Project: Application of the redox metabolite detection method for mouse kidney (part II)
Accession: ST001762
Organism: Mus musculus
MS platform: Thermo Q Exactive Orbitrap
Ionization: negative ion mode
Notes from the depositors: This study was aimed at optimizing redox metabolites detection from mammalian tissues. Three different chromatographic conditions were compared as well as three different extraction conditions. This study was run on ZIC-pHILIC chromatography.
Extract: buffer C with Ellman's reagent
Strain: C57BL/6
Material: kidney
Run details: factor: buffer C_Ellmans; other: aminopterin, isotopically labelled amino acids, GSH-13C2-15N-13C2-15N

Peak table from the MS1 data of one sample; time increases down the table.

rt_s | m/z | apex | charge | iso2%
225 | 229.998 | 1.1e6 | - | -
226 | 286.971 | 1.2e6 | - | -
237 | 258.481 | 4.8e5 | - | -
246 | 258.481 | 6.0e5 | - | -
251 | 277.983 | 1.3e6 | - | -
254 | 305.978 | 9.4e5 | - | -
255 | 78.906 | 1.3e6 | - | -
255 | 395.174 | 9.9e5 | - | -
256 | 231.995 | 8.3e5 | - | -
258 | 227.202 | 9.2e5 | - | -
258 | 432.921 | 8.4e5 | - | -
258 | 308.990 | 8.3e5 | - | -
259 | 417.951 | 3.5e5 | - | -
259 | 257.872 | 6.4e5 | - | -
259 | 395.023 | 5.9e5 | - | -
259 | 256.237 | 4.9e5 | - | -
259 | 394.759 | 4.6e5 | - | -
260 | 382.965 | 9.3e5 | - | -
261 | 273.001 | 1.3e6 | - | -
261 | 193.008 | 8.8e5 | - | -
261 | 258.012 | 5.7e5 | - | -
261 | 259.970 | 5.4e5 | - | -
261 | 258.020 | 4.7e5 | - | -
261 | 257.951 | 4.1e5 | - | -
262 | 95.980 | 7.5e5 | - | -
262 | 110.976 | 6.8e5 | - | -
262 | 117.019 | 5.5e5 | - | -
262 | 73.029 | 4.8e5 | - | -
263 | 395.176 | 3.2e5 | - | -
264 | 352.991 | 8.9e5 | - | -
264 | 394.877 | 5.7e5 | - | -
264 | 241.217 | 4.4e5 | - | -
264 | 394.908 | 4.3e5 | - | -
265 | 89.024 | 7.6e5 | - | -
265 | 396.934 | 3.6e5 | - | -
265 | 259.963 | 3.3e5 | - | -
265 | 287.923 | 2.7e5 | - | -
265 | 261.996 | 2.6e5 | - | -
267 | 350.009 | 1.2e6 | - | -
267 | 584.978 | 9.0e5 | - | -
